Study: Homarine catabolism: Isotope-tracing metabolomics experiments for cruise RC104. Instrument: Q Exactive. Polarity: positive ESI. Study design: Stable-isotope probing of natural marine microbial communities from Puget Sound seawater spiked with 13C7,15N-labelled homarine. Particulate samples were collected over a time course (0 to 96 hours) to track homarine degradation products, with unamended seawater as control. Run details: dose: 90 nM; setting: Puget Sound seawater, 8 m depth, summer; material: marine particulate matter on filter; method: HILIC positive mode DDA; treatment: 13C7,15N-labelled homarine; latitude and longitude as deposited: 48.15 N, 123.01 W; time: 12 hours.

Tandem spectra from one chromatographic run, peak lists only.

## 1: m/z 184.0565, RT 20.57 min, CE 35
156.008[100]
137.997[90]
161.041[56]
179.024[50]
155.007[45]
117.051[40]
161.013[32]
135.061[28]
136.045[24]
136.996[23]
179.051[23]
118.035[22]
161.059[15]
178.023[13]
119.988[12]
143.030[10]
160.012[8]
100.025[7]

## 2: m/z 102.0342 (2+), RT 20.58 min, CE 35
60.958[100]
97.008[67]
56.966[33]
79.018[29]
74.061[23]
88.024[19]
120.024[15]
74.097[11]
78.998[10]
59.061[7]
67.510[7]
76.516[6]
97.029[5]
58.066[5]
90.526[5]

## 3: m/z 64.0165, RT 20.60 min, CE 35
62.200[100]
50.287[99]

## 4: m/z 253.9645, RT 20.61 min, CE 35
230.949[100]
212.938[86]
248.947[39]
219.084[16]
253.965[11]

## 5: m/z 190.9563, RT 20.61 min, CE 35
190.956[100]
164.178[4]
172.946[4]
61.953[4]
62.056[4]

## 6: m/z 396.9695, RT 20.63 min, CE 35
215.165[100]
301.996[18]
192.989[17]
370.897[17]
326.885[16]
216.006[16]
234.016[13]
210.999[13]
239.021[12]
370.140[9]
182.834[9]
76.057[8]
76.059[8]

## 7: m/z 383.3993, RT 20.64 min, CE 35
266.958[100]
248.947[80]
290.925[62]
307.937[55]
289.926[45]
132.047[37]
53.972[37]
199.030[35]
143.002[34]
51.006[34]
209.104[34]
100.138[33]
137.048[32]

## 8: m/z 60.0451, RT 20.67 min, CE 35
60.045[100]
60.081[1]

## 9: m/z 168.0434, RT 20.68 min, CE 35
145.028[100]
102.022[90]
120.033[63]
163.038[37]
122.012[35]
140.022[18]
84.012[10]
163.021[9]
168.044[9]
125.038[7]
143.049[5]

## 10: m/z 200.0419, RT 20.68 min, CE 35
177.026[100]
194.987[73]
154.010[67]
136.000[57]
159.016[41]
152.974[33]
150.976[32]
176.980[31]
132.966[24]
177.018[22]
117.981[18]
134.999[17]
200.042[17]
176.951[17]
153.009[16]
173.992[14]
176.988[14]
74.097[14]

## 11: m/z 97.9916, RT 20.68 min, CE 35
56.966[100]

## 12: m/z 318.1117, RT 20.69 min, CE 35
313.106[100]
290.090[80]
295.096[76]
248.044[47]
254.033[26]
270.064[21]
288.075[19]
230.033[16]
272.080[15]
318.113[14]
272.044[13]
219.017[9]
268.049[9]
301.988[8]
286.059[6]
201.007[5]

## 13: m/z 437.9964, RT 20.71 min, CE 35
214.132[100]
274.960[36]
301.978[20]
301.999[12]
72.934[9]
295.084[8]
205.212[7]
361.849[7]
431.074[7]
300.939[7]
53.920[7]
144.137[7]
245.964[7]
69.997[6]
139.979[6]
182.919[6]
277.950[6]
420.389[6]

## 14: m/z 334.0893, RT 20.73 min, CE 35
288.058[100]
306.068[64]
311.073[16]
304.053[9]
270.046[8]
329.084[6]
286.043[5]
310.917[5]
270.698[5]
56.966[4]
237.128[4]
117.895[4]
216.984[4]
256.743[4]
271.781[4]
51.902[4]

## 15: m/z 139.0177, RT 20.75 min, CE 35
56.966[100]
116.002[28]
134.013[26]
97.992[23]
94.980[10]
83.033[9]
50.996[9]
50.990[9]
130.897[9]
96.007[9]

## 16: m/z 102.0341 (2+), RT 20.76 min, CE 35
60.958[100]
97.008[75]
79.018[36]
56.966[36]
88.024[30]
74.061[22]
120.024[20]
67.511[10]
74.097[8]
120.033[8]
78.998[7]
90.526[7]
58.066[6]
78.969[6]
57.071[5]
70.013[5]
76.516[4]
83.643[4]

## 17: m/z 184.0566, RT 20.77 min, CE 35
137.997[100]
156.008[97]
161.041[59]
155.007[40]
179.024[39]
117.051[36]
136.996[33]
161.013[32]
135.061[29]
118.035[26]
136.045[25]
179.051[20]
161.059[16]
143.030[14]
143.049[13]
119.988[9]
178.023[8]
184.057[8]

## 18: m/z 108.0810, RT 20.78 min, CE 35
108.081[100]
70.954[2]
53.974[2]

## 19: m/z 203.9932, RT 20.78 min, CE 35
154.998[100]
178.014[49]
173.009[27]
180.909[14]
198.919[8]
136.988[7]
198.989[5]
180.992[5]
199.003[4]
201.031[4]
160.004[4]

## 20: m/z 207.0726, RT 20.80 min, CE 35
143.030[100]
198.971[49]
100.025[35]
180.960[26]
161.041[24]
179.006[23]
126.950[22]
66.903[22]
66.915[21]
145.138[19]
87.006[18]

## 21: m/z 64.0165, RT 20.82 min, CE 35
61.667[100]
61.739[82]
53.747[78]
52.724[76]
54.101[76]

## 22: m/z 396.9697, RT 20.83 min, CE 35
192.989[100]
216.006[94]
326.887[86]
370.898[75]
211.000[71]
234.016[48]
329.910[43]
229.196[43]
311.810[43]
239.022[40]
123.020[39]
374.747[38]
280.902[38]
64.004[36]
334.982[35]
132.937[35]

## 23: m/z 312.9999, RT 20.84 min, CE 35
91.055[100]
158.015[60]
176.026[58]
286.906[53]
304.917[41]
289.940[41]
149.023[32]
307.938[30]
153.009[28]
199.042[22]
181.031[20]
134.999[20]
220.907[19]
271.929[18]
152.033[12]
198.040[11]
185.023[10]
70.939[10]

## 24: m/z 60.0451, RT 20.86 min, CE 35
60.045[100]
60.082[1]

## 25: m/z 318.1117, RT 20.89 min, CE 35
313.106[100]
295.096[66]
290.090[60]
248.044[46]
254.033[20]
270.064[18]
288.075[15]
272.044[14]
272.080[14]
318.112[12]
230.033[12]
216.144[12]
219.017[8]
268.049[7]
201.007[6]
301.990[6]
294.937[5]
286.059[5]

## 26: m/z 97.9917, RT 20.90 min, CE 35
56.966[100]

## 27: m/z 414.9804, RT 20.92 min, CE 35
119.086[100]
251.981[71]
274.997[39]
226.938[36]
344.885[33]
234.777[27]
391.927[25]
388.876[24]
287.686[24]
306.187[23]
94.109[23]
89.017[23]
301.783[22]
169.040[22]
289.148[21]
209.214[19]

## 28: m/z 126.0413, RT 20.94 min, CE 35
102.022[100]
120.033[81]
121.015[80]
121.036[76]
101.025[71]
103.026[66]
119.036[48]
85.051[32]
120.014[22]
100.025[16]
77.029[11]

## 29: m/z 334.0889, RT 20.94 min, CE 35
288.057[100]
306.068[59]
286.042[12]
311.073[8]
329.085[7]
270.047[6]
301.993[6]
159.132[5]
63.000[5]
304.051[5]
93.020[5]
310.914[5]
216.984[5]
159.125[4]
193.773[4]
301.978[4]

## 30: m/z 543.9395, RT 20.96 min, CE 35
220.184[100]
301.992[42]
292.959[40]
82.919[32]
379.898[31]
408.987[31]
344.036[28]
234.973[28]
82.998[28]
78.073[26]

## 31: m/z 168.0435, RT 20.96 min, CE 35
145.028[100]
102.022[80]
120.033[69]
163.038[35]
122.012[33]
140.022[19]
168.044[10]
163.020[10]
84.012[8]
125.038[6]
143.048[5]

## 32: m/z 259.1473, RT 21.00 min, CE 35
212.976[100]
235.992[78]
212.988[62]
217.168[44]
236.004[29]
209.968[28]
217.181[28]
230.932[20]
189.164[17]
217.158[17]
212.961[16]
194.977[13]
57.071[12]
235.971[12]
170.120[11]

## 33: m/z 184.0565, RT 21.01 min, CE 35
156.008[100]
137.997[96]
161.041[67]
179.024[62]
117.051[41]
135.062[38]
155.007[35]
161.013[35]
136.996[31]
136.045[30]
179.051[28]
118.035[28]
143.030[23]
161.059[19]
143.048[13]
184.057[13]
178.023[11]
119.988[11]

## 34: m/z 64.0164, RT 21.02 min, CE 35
58.022[100]
62.051[94]

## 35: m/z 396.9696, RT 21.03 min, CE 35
219.859[100]
192.989[77]
216.005[73]
370.898[63]
234.016[46]
301.993[45]
326.886[42]
211.000[36]
272.870[35]
239.021[33]
379.926[32]
272.008[31]
193.116[27]
315.274[27]
251.243[27]
335.133[27]
79.875[23]

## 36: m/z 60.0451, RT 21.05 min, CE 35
60.045[100]
60.081[1]

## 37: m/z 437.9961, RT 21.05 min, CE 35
274.959[100]
216.055[84]
216.068[50]
301.979[24]
301.996[21]
209.096[17]
108.989[17]
233.143[16]
75.998[16]
263.749[15]
86.943[15]
159.208[14]
147.001[14]
401.269[14]
84.082[14]
83.061[13]

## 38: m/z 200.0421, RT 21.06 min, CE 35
177.026[100]
154.010[68]
159.016[57]
136.000[57]
194.987[44]
150.977[35]
176.980[23]
152.974[18]
132.966[14]
168.988[13]
176.952[12]
88.076[10]
176.026[9]
64.928[9]
134.999[9]
66.971[9]
99.971[9]
178.071[9]

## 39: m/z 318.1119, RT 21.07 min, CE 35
313.106[100]
290.090[76]
295.096[72]
248.044[42]
254.033[24]
288.075[16]
272.080[15]
230.033[15]
272.043[15]
270.064[15]
318.111[11]
268.049[11]
219.017[8]
301.990[7]
201.007[6]
294.939[6]
286.060[6]

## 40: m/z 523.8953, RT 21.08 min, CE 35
216.147[100]
272.962[45]
301.986[39]
76.023[15]
216.137[15]
72.905[15]
56.980[13]
475.547[13]
72.879[11]
293.726[11]
76.084[11]

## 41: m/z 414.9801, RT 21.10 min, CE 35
119.086[100]
301.993[87]
251.981[58]
344.886[43]
303.873[35]
380.387[34]
75.955[32]
75.990[32]
157.863[31]
234.015[31]
151.986[30]
215.979[29]
172.108[29]
66.069[29]
82.058[28]
52.024[25]

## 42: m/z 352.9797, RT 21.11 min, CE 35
192.989[100]
218.772[90]
234.017[84]
216.006[73]
211.000[71]
326.886[34]
301.977[24]
239.022[22]
297.682[20]
127.005[20]
102.961[18]
58.053[17]

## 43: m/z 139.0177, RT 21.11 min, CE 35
56.966[100]
116.002[19]
134.012[15]
97.992[12]
61.978[10]
72.933[8]
92.938[8]
88.074[8]
95.008[7]
122.091[7]

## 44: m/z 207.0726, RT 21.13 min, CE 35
143.030[100]
198.971[80]
100.025[40]
161.041[34]
184.058[30]
76.000[28]
73.001[27]
101.926[24]
61.914[23]

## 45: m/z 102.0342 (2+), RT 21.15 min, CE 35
60.958[100]
97.008[84]
56.966[39]
79.019[38]
88.024[32]
120.024[25]
74.061[25]
67.511[13]
76.516[10]
74.097[9]
90.526[8]
99.532[6]
78.998[6]
97.029[5]
59.061[5]
70.013[4]
85.666[4]
120.033[4]

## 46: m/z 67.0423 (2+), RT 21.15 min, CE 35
72.929[100]
76.158[97]
127.637[85]
91.656[84]
104.638[83]
69.901[80]
106.809[77]
51.333[76]
72.979[76]
96.090[75]
72.949[73]
112.272[72]
74.164[72]

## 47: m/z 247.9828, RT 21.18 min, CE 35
178.014[100]
154.998[91]
224.944[77]
206.934[56]
173.009[21]
198.971[15]
196.025[11]
136.987[10]
141.001[10]
195.127[9]
76.084[8]
189.163[8]
69.899[7]

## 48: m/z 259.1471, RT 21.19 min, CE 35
212.976[100]
212.988[70]
235.992[66]
218.903[59]
253.969[31]
230.933[28]
209.967[25]
236.004[23]
191.957[19]
235.972[17]
230.963[15]
212.963[15]
82.957[14]
217.994[14]
194.950[13]
231.000[13]
182.164[13]
129.131[12]

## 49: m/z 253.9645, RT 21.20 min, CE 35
212.938[100]
230.949[94]
248.947[47]
253.963[6]

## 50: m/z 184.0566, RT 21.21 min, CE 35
156.008[100]
137.997[81]
161.041[59]
179.024[40]
155.007[37]
136.996[37]
117.051[36]
118.035[35]
135.062[34]
161.013[32]
136.046[27]
179.051[24]
161.059[15]
143.030[14]
178.023[13]
100.025[11]
143.048[9]
178.934[8]

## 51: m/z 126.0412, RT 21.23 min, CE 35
102.022[100]
121.015[90]
101.025[69]
120.033[66]
121.036[56]
103.026[55]
119.036[42]
85.052[18]
84.056[16]
103.019[16]
120.014[12]
111.993[12]
84.960[11]
83.015[11]
52.018[9]
123.996[9]

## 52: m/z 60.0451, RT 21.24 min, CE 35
60.045[100]
60.082[1]

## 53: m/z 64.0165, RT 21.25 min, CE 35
52.249[100]

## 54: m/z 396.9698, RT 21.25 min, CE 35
301.992[100]
192.990[67]
216.006[66]
210.999[43]
326.886[41]
234.015[35]
370.897[29]
192.807[27]
317.920[27]
370.308[26]
130.048[25]

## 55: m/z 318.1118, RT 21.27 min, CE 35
313.106[100]
290.090[70]
295.096[69]
248.044[44]
254.033[23]
270.064[19]
272.079[18]
272.044[17]
288.075[17]
219.017[10]
318.112[10]
230.033[9]
268.049[7]
201.007[5]
286.059[5]
301.989[5]
277.085[4]

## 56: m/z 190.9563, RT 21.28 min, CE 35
190.956[100]
173.096[5]
57.005[4]
108.904[4]
105.955[3]

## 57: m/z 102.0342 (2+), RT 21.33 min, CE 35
60.958[100]
97.008[90]
79.018[49]
88.024[31]
56.966[30]
74.061[27]
120.024[22]
74.097[11]
67.511[9]
70.013[8]
76.516[7]
59.061[6]
78.997[6]
58.066[5]
79.952[5]
72.081[5]
60.987[5]
122.178[4]

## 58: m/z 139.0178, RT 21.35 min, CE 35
56.966[100]
97.992[26]
134.012[25]
116.002[14]
67.100[8]

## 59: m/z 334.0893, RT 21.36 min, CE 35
288.057[100]
306.068[63]
286.042[10]
311.074[9]
329.084[9]
270.046[6]
216.984[6]
203.987[5]
301.985[5]
67.055[5]
121.043[5]
127.860[5]
254.198[4]

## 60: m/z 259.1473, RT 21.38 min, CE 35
212.976[100]
235.992[76]
212.989[59]
218.892[58]
236.005[53]
209.968[31]
230.932[26]
212.964[19]
248.945[19]
253.969[18]
235.972[15]
217.159[15]
231.000[14]
180.043[14]
171.801[14]
225.916[14]
182.890[14]
71.970[12]
